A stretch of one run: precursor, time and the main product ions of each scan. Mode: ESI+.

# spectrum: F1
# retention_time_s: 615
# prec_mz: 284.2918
101.0611; 8
102.0830; 8
135.9641; 10
207.0509; 7
215.8905; 8
221.9622; 12
225.0031; 12
228.8918; 10
233.8914; 14
237.8790; 7
243.8807; 8
252.9475; 8
261.8755; 8
262.8809; 10
263.8941; 8
279.8889; 8
280.9130; 10
284.2941; 100

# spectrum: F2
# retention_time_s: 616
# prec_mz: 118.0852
106.9382; 4
115.9562; 4
118.0841; 100

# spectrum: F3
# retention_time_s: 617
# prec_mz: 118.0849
75.9475; 6
114.8987; 3
115.9886; 3
118.0843; 100

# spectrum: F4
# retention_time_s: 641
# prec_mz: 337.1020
103.0748; 11
131.0860; 16
208.9812; 10
251.8966; 10
261.9184; 10
271.8887; 9
275.0181; 6
275.8479; 13
293.8762; 14
294.0864; 9
308.8480; 6
311.8532; 8
313.7418; 16
313.8602; 5
331.2192; 6
332.8014; 9
332.8521; 12
337.0987; 100

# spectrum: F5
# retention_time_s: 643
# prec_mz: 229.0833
114.9805; 10
127.0512; 10
139.9895; 8
145.9270; 12
145.9570; 8
147.0430; 8
158.0568; 10
158.0732; 7
169.0612; 9
176.0370; 10
181.9483; 10
183.9638; 13
186.9448; 10
186.9775; 8
187.0771; 10
199.0218; 9
199.0639; 13
229.0815; 100

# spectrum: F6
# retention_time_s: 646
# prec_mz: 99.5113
97.0096; 100
97.0246; 46
98.0064; 46

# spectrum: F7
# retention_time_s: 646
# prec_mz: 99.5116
74.9364; 9
88.0054; 25
88.0214; 12
96.0078; 11
97.0073; 100
98.0080; 8

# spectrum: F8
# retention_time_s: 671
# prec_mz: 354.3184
77.0046; 85
90.9730; 20
99.0578; 22
117.0755; 25
133.0833; 23
145.0851; 25
220.9240; 23
232.1433; 23
259.0956; 20
284.8145; 22
299.7314; 31
313.2845; 39
331.3029; 100
333.3089; 39
336.9016; 22
346.9004; 32
349.3227; 41
352.7351; 23

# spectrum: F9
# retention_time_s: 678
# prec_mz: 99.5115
88.0037; 55
97.0068; 100
98.0021; 53

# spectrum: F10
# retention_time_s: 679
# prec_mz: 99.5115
88.0025; 100
96.9864; 17
97.0075; 59

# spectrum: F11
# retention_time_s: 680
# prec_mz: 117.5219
85.9448; 96
94.9393; 64
100.0338; 100

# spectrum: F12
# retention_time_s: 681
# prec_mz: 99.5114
78.9977; 33
97.0106; 100

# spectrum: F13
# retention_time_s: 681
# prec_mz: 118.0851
76.9286; 6
81.8935; 14
111.0182; 10
115.9562; 6
118.0837; 100

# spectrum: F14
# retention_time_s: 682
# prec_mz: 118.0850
76.9300; 7
94.9386; 4
118.0847; 100

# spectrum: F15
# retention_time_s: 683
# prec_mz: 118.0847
74.9357; 6
85.9439; 6
95.0156; 4
115.9586; 6
118.0838; 100

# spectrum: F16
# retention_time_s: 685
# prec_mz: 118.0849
74.9365; 4
76.9317; 5
78.9992; 7
94.9436; 4
112.9565; 8
118.0843; 100

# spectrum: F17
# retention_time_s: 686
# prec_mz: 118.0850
76.9323; 3
94.9464; 3
96.9445; 2
102.9450; 3
118.0855; 100

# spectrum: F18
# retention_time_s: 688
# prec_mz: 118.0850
76.9312; 6
118.0842; 100

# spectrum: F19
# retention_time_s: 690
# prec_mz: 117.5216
76.9315; 75
94.9434; 75
104.9401; 100

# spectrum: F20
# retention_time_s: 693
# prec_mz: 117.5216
76.9364; 48
97.0070; 100

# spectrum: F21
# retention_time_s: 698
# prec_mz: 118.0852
76.9338; 7
118.0853; 100

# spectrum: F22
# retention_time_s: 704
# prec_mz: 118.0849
76.9319; 3
97.0076; 2
106.0208; 5
118.0846; 100

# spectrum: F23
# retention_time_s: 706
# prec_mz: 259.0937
118.9744; 5
122.0582; 8
166.0843; 6
189.0501; 5
201.0485; 5
205.0475; 5
208.8863; 5
213.0567; 5
225.8876; 5
230.0443; 11
231.1039; 6
234.9008; 14
243.0586; 7
244.0684; 9
251.9121; 9
252.8895; 5
256.8772; 5
259.0953; 100

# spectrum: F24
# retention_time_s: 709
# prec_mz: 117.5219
76.9286; 39
94.9415; 100

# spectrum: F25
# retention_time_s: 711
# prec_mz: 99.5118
79.9317; 21
88.0029; 53
91.0089; 21
96.0102; 25
97.0120; 100
98.0083; 21

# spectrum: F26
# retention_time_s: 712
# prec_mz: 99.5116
88.0041; 52
97.0089; 100
98.0088; 61

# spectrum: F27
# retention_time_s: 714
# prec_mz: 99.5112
79.9950; 27
96.0088; 42
97.0094; 100
98.0051; 38

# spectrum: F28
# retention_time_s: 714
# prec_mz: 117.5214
76.9337; 62
94.9438; 69
108.0399; 100

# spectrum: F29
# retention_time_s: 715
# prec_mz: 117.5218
75.0538; 100
89.0317; 83
94.9431; 70

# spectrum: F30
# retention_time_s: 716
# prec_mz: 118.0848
74.9372; 3
76.9319; 3
94.9333; 2
100.8903; 3
107.0167; 4
113.0245; 5
118.0842; 100

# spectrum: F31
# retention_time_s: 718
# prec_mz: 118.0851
116.9495; 3
116.9688; 16
117.9567; 26
117.9788; 8
118.0846; 100

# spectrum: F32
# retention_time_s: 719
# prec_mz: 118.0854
75.0557; 8
94.9443; 4
107.0215; 5
118.0846; 100

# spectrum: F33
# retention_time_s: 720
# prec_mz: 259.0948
161.0565; 6
202.0761; 6
205.0509; 16
206.0489; 7
210.8778; 6
213.0518; 19
216.8830; 6
217.0457; 6
227.0750; 16
228.0742; 7
228.8894; 8
229.0489; 23
229.0918; 8
233.8978; 7
243.1037; 8
244.0729; 13
253.8831; 6
259.0928; 100

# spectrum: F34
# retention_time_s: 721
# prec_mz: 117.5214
76.9288; 82
94.9440; 74
104.9371; 35
115.9652; 100

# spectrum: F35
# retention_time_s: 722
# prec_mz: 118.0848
76.9303; 5
107.0175; 7
116.0147; 6
118.0848; 100

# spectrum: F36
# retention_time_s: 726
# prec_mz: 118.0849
76.9294; 18
93.0702; 9
94.9422; 5
107.0192; 8
118.0856; 100

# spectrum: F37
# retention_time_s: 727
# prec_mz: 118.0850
94.9395; 6
109.0106; 8
118.0856; 100

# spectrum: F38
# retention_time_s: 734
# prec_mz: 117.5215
76.9317; 100

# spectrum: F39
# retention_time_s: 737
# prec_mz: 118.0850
116.9704; 42
117.0739; 12
117.9615; 29
118.0408; 7
118.0854; 100
118.1212; 5

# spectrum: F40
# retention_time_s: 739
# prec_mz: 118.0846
75.0554; 5
75.9417; 8
94.9437; 6
100.9641; 5
118.0838; 100

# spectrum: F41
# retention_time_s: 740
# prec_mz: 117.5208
75.9325; 100
94.9416; 41
102.9599; 90

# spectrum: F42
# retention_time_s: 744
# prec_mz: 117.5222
94.9386; 50
115.9669; 100

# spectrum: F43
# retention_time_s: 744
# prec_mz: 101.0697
88.5044; 11
97.5093; 12
98.0062; 5
101.0682; 100

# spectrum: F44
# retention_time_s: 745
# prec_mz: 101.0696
76.9337; 5
99.0047; 3
101.0689; 100

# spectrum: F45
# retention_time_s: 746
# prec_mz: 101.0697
83.0829; 8
98.0074; 9
101.0700; 100

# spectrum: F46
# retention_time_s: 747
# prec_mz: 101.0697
88.9971; 4
98.0077; 11
101.0710; 100

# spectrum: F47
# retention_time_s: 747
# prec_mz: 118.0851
94.9451; 8
118.0854; 100

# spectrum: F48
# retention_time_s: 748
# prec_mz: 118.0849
75.0563; 4
76.9214; 6
96.9370; 5
110.9637; 6
118.0846; 100

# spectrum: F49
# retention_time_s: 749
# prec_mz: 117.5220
82.8895; 100
112.9549; 76

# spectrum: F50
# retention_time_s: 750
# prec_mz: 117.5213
76.9326; 100
78.9403; 55
94.9446; 81
115.9646; 58

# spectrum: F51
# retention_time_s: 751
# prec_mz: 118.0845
75.0545; 8
76.9233; 5
118.0844; 100

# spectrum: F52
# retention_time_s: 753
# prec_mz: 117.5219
74.9373; 100

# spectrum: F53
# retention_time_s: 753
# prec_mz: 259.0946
88.9977; 7
90.9746; 32
115.9614; 6
160.0890; 6
173.0553; 6
201.0584; 6
202.0884; 6
208.8873; 7
210.8643; 6
217.0393; 6
218.1357; 8
226.0604; 7
229.0464; 18
230.0515; 12
235.8865; 12
244.0659; 32
253.9033; 9
259.0929; 100

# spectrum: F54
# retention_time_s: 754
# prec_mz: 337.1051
82.9395; 10
107.9562; 6
135.9706; 11
158.9658; 8
168.8667; 7
169.1078; 12
190.8628; 7
190.8947; 6
191.9116; 7
216.9077; 6
288.8569; 8
290.8761; 7
296.9738; 12
304.2194; 8
306.8713; 7
316.9018; 8
335.2404; 9
337.1044; 100

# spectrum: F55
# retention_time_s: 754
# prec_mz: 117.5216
112.9545; 100

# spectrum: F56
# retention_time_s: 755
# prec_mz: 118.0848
76.9299; 13
94.9400; 6
97.0096; 9
105.0046; 10
115.9637; 8
118.0852; 100

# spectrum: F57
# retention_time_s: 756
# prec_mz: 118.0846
74.9371; 11
76.9302; 5
94.9402; 5
115.9631; 5
118.0848; 100

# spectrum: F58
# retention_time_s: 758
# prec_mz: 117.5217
105.0173; 100

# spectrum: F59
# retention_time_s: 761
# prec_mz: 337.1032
90.9755; 11
99.0042; 12
162.9047; 9
195.0607; 7
225.0440; 11
234.1198; 8
252.8727; 5
263.1168; 12
276.1906; 8
290.8596; 8
295.1128; 14
297.2937; 11
306.8633; 15
329.8955; 9
335.2176; 10
337.1057; 100

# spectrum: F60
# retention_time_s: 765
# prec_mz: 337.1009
83.0820; 9
114.0876; 10
118.0896; 11
128.9520; 10
137.1282; 11
172.0417; 10
181.0467; 9
185.0437; 8
200.8644; 10
220.0643; 8
242.8401; 8
265.0785; 12
270.1450; 12
270.8395; 8
279.8706; 11
294.9351; 16
329.9771; 9
337.1004; 100

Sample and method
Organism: Citrus sinensis
Instrument: maXis 4G
Preparation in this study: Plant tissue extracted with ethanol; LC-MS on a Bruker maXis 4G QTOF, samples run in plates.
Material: Leaf
Hlb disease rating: 5
Strain: Valencia
Genotype: rootstock: Swingle
Data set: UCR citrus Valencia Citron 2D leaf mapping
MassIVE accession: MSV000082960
